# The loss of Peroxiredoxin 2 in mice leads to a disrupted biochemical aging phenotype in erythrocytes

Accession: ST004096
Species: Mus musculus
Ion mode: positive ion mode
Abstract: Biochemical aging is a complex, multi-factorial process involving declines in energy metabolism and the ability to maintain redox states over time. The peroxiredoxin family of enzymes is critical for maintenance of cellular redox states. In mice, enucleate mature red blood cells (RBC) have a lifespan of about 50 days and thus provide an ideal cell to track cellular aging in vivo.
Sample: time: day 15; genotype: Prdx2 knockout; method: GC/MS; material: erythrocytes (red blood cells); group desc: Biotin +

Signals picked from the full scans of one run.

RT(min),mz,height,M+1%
15.44,189.7,8.8e4,-
15.45,194.1,8.0e4,-
15.45,89.1,9.1e4,-
15.45,203.7,7.6e4,-
15.46,71.2,1.0e5,-
15.47,205.3,2.9e5,-
15.47,103.1,1.2e5,-
15.47,204.2,7.8e4,-
15.47,338.9,7.3e4,-
15.47,400.9,9.5e4,-
15.48,161.0,7.1e4,-
15.48,340.1,1.3e5,-
15.48,489.3,1.0e5,-
15.49,266.4,1.3e5,-
15.49,115.0,8.4e4,-
15.49,293.1,7.3e4,-
15.49,146.2,1.1e5,-
15.49,189.1,8.8e4,-
15.49,268.1,1.1e5,-
15.49,219.1,8.1e4,-
15.50,72.1,2.3e5,-
15.50,204.6,1.7e5,-
15.50,248.7,9.6e4,-
15.51,414.6,9.3e4,-
15.51,89.1,7.2e4,-
15.51,145.2,7.1e4,-
15.52,146.4,1.2e5,-
15.52,339.9,1.0e5,-
15.52,220.6,9.2e4,-
15.52,417.2,8.1e4,-
15.53,165.1,7.4e4,-
15.53,328.0,9.7e4,-
15.53,95.5,8.9e4,-
15.53,114.6,7.1e4,-
15.54,284.1,8.6e4,-
15.54,236.7,7.6e4,-
15.54,279.5,1.3e5,-
15.54,431.1,1.2e5,-
15.55,71.9,1.7e5,-
15.55,239.1,8.6e4,-
15.56,134.7,1.1e5,-
15.56,96.9,1.1e5,-
15.56,344.1,8.1e4,-
15.56,189.8,7.9e4,-
15.56,503.3,8.7e4,46
15.57,415.3,8.2e4,-
15.57,315.0,7.6e4,-
15.57,132.0,7.4e4,-
15.57,71.3,1.3e5,-
15.57,178.1,1.0e5,-
15.57,489.1,7.4e4,45
15.58,57.1,7.0e4,-
15.59,280.1,1.7e5,-
15.59,251.1,1.3e5,-
15.59,223.2,9.0e4,24
15.59,189.2,9.7e4,-
15.59,202.8,7.2e4,-
15.59,340.1,1.6e5,-
15.59,220.7,1.4e5,-
15.59,269.0,1.3e5,-
15.59,295.1,1.2e5,-
15.59,399.0,1.1e5,-
15.60,91.0,7.7e4,-
15.60,357.1,1.0e5,-
15.60,322.9,7.7e4,-
15.60,121.0,7.6e4,-
15.61,326.5,1.5e5,-
15.61,279.1,8.0e4,-
15.61,210.1,1.1e5,21
15.61,134.1,1.0e5,-
15.61,250.1,7.8e4,-
15.62,95.2,7.8e4,-
15.62,77.0,7.7e4,-
15.62,190.5,1.9e5,-
15.62,148.1,1.9e5,-
15.62,220.0,7.5e4,-
15.62,146.5,1.9e5,-
15.62,179.1,1.0e5,-
15.62,84.9,7.2e4,-
15.63,280.4,1.2e5,-
15.63,338.9,7.7e4,-
15.63,328.3,8.6e4,-
15.63,278.6,7.9e4,-
15.64,132.2,1.2e5,-
15.64,279.5,8.0e4,-
15.64,311.0,8.0e4,-
15.64,416.1,7.6e4,-
15.65,72.0,2.2e5,-
15.65,401.2,1.1e5,-
15.65,356.0,8.9e4,-
15.65,219.1,8.9e4,-
15.65,313.0,8.3e4,-
15.65,178.4,7.1e4,-
15.66,489.2,1.1e5,-
15.67,194.1,1.1e5,-
15.67,402.2,8.6e4,-
15.67,69.2,7.5e4,-
15.67,314.1,7.3e4,-
15.67,97.0,1.1e5,-
15.68,203.2,9.2e4,-
15.68,165.2,7.8e4,-
15.68,87.1,7.9e4,-
15.69,340.2,1.4e5,-
15.69,354.6,1.4e5,-
15.69,55.2,8.9e4,-
15.70,88.9,1.2e5,-
15.70,417.2,7.6e4,-
15.70,95.5,1.4e5,-
15.70,279.0,9.6e4,-
15.71,400.8,7.8e4,-
15.71,277.9,7.7e4,-
15.71,269.1,9.5e4,-
15.72,163.1,1.2e5,-
15.72,252.1,8.2e4,-
15.72,326.4,1.4e5,-
15.73,383.1,7.7e4,-
15.73,132.3,1.3e5,-
15.74,329.2,7.8e4,-
15.74,339.4,7.4e4,-
15.74,91.2,7.5e4,-
15.75,279.6,1.2e5,-
15.75,220.8,1.1e5,-
15.75,203.8,9.9e4,-
15.75,145.2,8.1e4,-
15.75,202.9,7.0e4,-
15.75,340.2,1.3e5,-
15.75,195.1,9.8e4,-
15.75,88.4,7.5e4,-
15.76,72.2,3.2e5,-
15.76,264.6,1.1e5,-
15.76,313.1,7.3e4,-
15.76,323.1,7.3e4,-
15.76,399.3,7.3e4,-
15.76,280.0,1.6e5,-
15.76,415.1,1.6e5,-
15.76,430.2,1.6e5,-
15.76,239.1,1.3e5,-
15.76,250.2,7.8e4,-
15.76,416.1,7.3e4,-
15.77,249.1,2.0e5,-
15.77,266.1,1.2e5,-
15.77,278.8,7.2e4,-
15.78,429.4,2.2e5,-
15.78,325.0,2.9e5,-
15.78,190.2,1.5e5,-
15.78,268.1,1.3e5,-
15.79,279.6,9.7e4,-
15.79,95.8,2.3e5,-
15.79,204.0,1.0e5,-
15.79,264.0,7.7e4,-
15.79,431.1,9.2e4,-
15.79,315.1,8.1e4,-
15.79,324.1,8.1e4,-
15.79,475.2,7.0e4,-
15.80,103.1,8.2e4,-
15.80,269.1,7.6e4,-
15.81,178.1,9.7e4,-
15.81,220.7,1.6e5,-
15.82,197.2,1.2e5,-
15.82,280.0,1.8e5,-
15.82,132.4,1.1e5,-
15.82,131.1,9.7e4,-
15.82,414.9,8.9e4,-
15.82,97.2,7.1e4,-
15.82,146.3,2.1e5,-
15.82,55.1,1.0e5,-
15.82,265.5,8.7e4,-
15.83,354.2,8.7e4,-
15.83,203.3,8.6e4,-
15.83,329.1,7.6e4,-
15.83,119.1,1.2e5,-
15.83,76.9,8.0e4,-
15.83,203.1,7.2e4,-
15.84,430.7,7.5e4,-
15.84,91.2,7.5e4,-
15.84,132.0,7.4e4,-
15.84,75.1,2.1e5,-
15.84,194.2,1.3e5,-
15.84,328.0,1.0e5,-
15.84,176.1,9.3e4,-
15.84,95.0,7.3e4,-
15.85,71.4,7.8e4,-
15.85,220.1,7.8e4,-
15.85,357.2,1.1e5,-
15.86,72.2,1.7e5,-
15.86,356.0,8.6e4,-
15.86,252.5,7.9e4,-
15.87,115.0,8.3e4,-
15.87,57.2,7.0e4,-
15.87,190.2,1.1e5,-
15.88,219.4,8.1e4,-
15.88,103.1,1.2e5,-
15.89,313.2,9.6e4,-
15.89,328.9,7.4e4,-
15.89,354.5,9.1e4,-
15.89,81.3,7.4e4,-
15.89,71.9,1.2e5,-
15.89,315.1,7.6e4,-
15.89,399.0,7.6e4,-
15.89,220.4,7.2e4,-
15.89,125.2,7.2e4,-
15.90,428.1,8.5e4,-
15.90,250.2,8.1e4,-
15.90,269.2,1.1e5,-
15.91,266.3,1.4e5,-
15.91,204.2,1.3e5,-
15.91,202.9,8.4e4,-
15.91,132.2,8.1e4,-
15.91,400.1,7.0e4,-
15.91,219.1,9.1e4,-
15.91,117.1,8.8e4,-
15.91,205.7,2.8e5,-
15.91,293.2,7.0e4,-
15.92,204.8,1.1e5,-
15.92,145.1,9.0e4,-
15.92,338.8,7.5e4,-
15.92,251.9,7.1e4,-
15.93,254.1,7.8e4,-
15.93,430.6,7.5e4,-
15.93,326.1,1.5e5,-
15.93,179.1,9.9e4,-
15.93,357.1,9.0e4,-
15.94,129.2,9.5e4,-
15.94,266.5,8.6e4,-
15.94,198.3,7.7e4,-
15.94,340.3,1.6e5,-
15.94,119.0,1.4e5,-
15.94,222.1,1.2e5,-
15.94,87.2,9.3e4,-
15.94,354.1,8.9e4,-
15.94,203.2,7.5e4,-
15.94,311.4,3.0e5,-
15.94,205.2,2.7e5,-
15.95,72.0,1.4e5,-
15.95,312.3,1.2e5,-
15.95,399.2,7.9e4,-
15.95,132.2,7.9e4,-
15.96,210.1,1.3e5,-
15.96,310.5,1.0e5,-
15.96,294.6,8.3e4,-
15.96,70.9,8.2e4,-
15.96,57.2,1.1e5,-
15.96,250.1,7.2e4,-
15.97,105.1,9.0e4,-
15.97,149.0,8.2e4,-
15.97,95.0,1.0e5,-
15.98,239.2,1.2e5,-
15.98,428.4,9.7e4,-
15.98,71.3,8.7e4,-
15.98,284.1,8.5e4,-
15.98,399.0,7.5e4,-
15.98,344.1,8.4e4,-
15.98,315.2,8.1e4,-
15.99,503.2,8.4e4,35
15.99,195.2,1.1e5,-
15.99,130.9,1.0e5,-
15.99,218.6,7.9e4,-
16.00,295.2,1.1e5,-
16.00,278.0,8.4e4,-
16.00,81.0,7.9e4,-
16.00,297.4,9.0e4,-
16.00,417.2,7.1e4,-
16.01,149.1,1.0e5,-
16.01,431.1,1.0e5,-
16.01,190.6,2.9e5,-
16.01,146.3,1.3e5,-
16.01,71.7,1.2e5,-
16.01,220.3,9.4e4,-
16.01,121.1,8.7e4,-
16.01,132.6,1.4e5,-
16.01,69.1,8.0e4,-
16.01,278.8,7.2e4,-
16.01,95.2,7.1e4,-
16.02,356.2,9.7e4,-
16.02,254.1,8.0e4,-
16.02,116.9,7.6e4,-
16.02,278.5,7.0e4,-
16.03,91.0,7.0e4,-
16.03,269.1,7.0e4,-
16.03,280.1,1.6e5,-
16.03,239.1,1.1e5,-
16.03,294.9,7.9e4,-
16.03,253.0,1.3e5,-
16.03,135.4,7.3e4,-
16.04,414.6,9.8e4,-
16.04,163.0,9.4e4,-
16.04,250.4,8.0e4,-
16.04,340.0,9.5e4,-
16.04,71.0,8.2e4,-
16.04,67.0,8.2e4,-
16.05,428.9,2.6e5,-
16.05,203.2,9.3e4,-
16.05,403.1,9.1e4,-
16.05,145.9,8.2e4,-
16.05,399.2,1.1e5,-
16.05,339.3,7.8e4,-
16.05,416.2,7.6e4,-
16.05,116.9,7.2e4,-
16.06,194.1,1.5e5,-
16.06,431.2,1.1e5,-
16.06,203.9,9.9e4,-
16.06,313.0,9.8e4,-
16.06,96.7,1.2e5,-
16.06,429.5,1.1e5,-
16.06,115.1,8.7e4,-
16.06,162.7,7.7e4,-
16.07,329.0,9.8e4,-
16.07,415.3,1.0e5,-
16.07,220.2,9.9e4,-
16.07,118.3,7.6e4,-
16.08,340.5,2.1e5,-
16.08,339.6,8.8e4,-
16.08,72.2,2.7e5,-
16.08,269.0,1.1e5,-
16.08,299.1,8.2e4,-
16.08,279.4,1.2e5,-
16.08,134.5,1.0e5,-
16.08,145.5,8.4e4,-
16.08,89.1,7.5e4,-
16.08,195.2,7.1e4,-
16.09,280.1,1.8e5,-
16.09,344.1,9.4e4,-
16.09,265.1,2.1e5,-
16.09,117.1,9.9e4,-
16.09,266.0,9.8e4,-
16.09,223.2,8.4e4,-
16.09,70.9,7.7e4,-
16.10,119.1,1.5e5,-
16.10,204.3,1.2e5,-
16.10,356.3,8.6e4,-
16.10,163.0,7.8e4,-
16.10,71.8,2.1e5,-
16.10,328.1,9.7e4,-
16.10,250.0,8.8e4,-
16.11,251.1,1.5e5,-
16.11,295.1,9.7e4,-
16.11,402.0,8.4e4,-
16.11,196.2,8.1e4,-
16.11,254.1,8.3e4,-
16.11,355.9,7.5e4,-
16.11,429.3,1.8e5,-
16.12,284.1,7.9e4,-
16.12,205.7,3.3e5,-
16.12,326.1,1.6e5,-
16.12,222.1,1.2e5,-
16.13,210.3,1.2e5,-
16.13,328.6,8.3e4,-
16.13,132.2,9.5e4,-
16.14,430.2,1.8e5,-
16.14,414.7,1.2e5,-
16.14,57.1,8.1e4,-
16.14,315.0,7.5e4,-
16.15,177.0,1.6e5,-
16.15,279.9,1.3e5,-
16.15,105.0,9.1e4,-
16.15,203.2,7.1e4,-
16.16,280.3,2.1e5,-
16.16,131.2,1.1e5,-
16.16,104.0,1.1e5,-
16.16,399.1,1.2e5,-
16.16,329.0,9.1e4,-
16.16,248.7,1.0e5,-
16.16,97.0,9.3e4,-
16.16,353.9,7.2e4,-
16.17,266.3,1.3e5,-
16.17,203.6,7.0e4,-
16.18,194.1,1.1e5,-
16.18,165.0,8.2e4,-
16.18,268.1,1.2e5,-
16.18,189.2,9.9e4,-
16.18,339.2,9.2e4,-
16.18,179.4,7.8e4,-
16.18,250.4,7.0e4,-
16.18,284.2,8.0e4,-
16.18,77.1,7.7e4,-
16.19,146.1,1.4e5,-
16.19,239.0,1.0e5,-
16.19,278.9,1.0e5,-
16.19,134.2,1.0e5,-
16.19,219.2,1.0e5,-
16.20,428.0,8.0e4,-
16.20,160.9,7.8e4,-
16.21,205.2,2.4e5,-
16.21,357.2,1.1e5,-
16.21,115.0,1.0e5,-
16.21,204.7,1.1e5,-
16.22,325.7,9.0e4,-
16.22,343.9,8.0e4,-
16.22,354.7,1.5e5,-
16.22,430.2,1.5e5,-
16.22,277.2,8.9e4,-
16.23,503.2,8.8e4,-
16.23,280.2,2.0e5,-
16.23,340.5,2.2e5,-
16.23,179.1,8.9e4,-
16.23,145.3,8.5e4,-
16.24,254.0,7.1e4,-
16.24,279.1,8.7e4,-
16.24,375.0,7.1e4,-
16.24,385.1,7.0e4,-
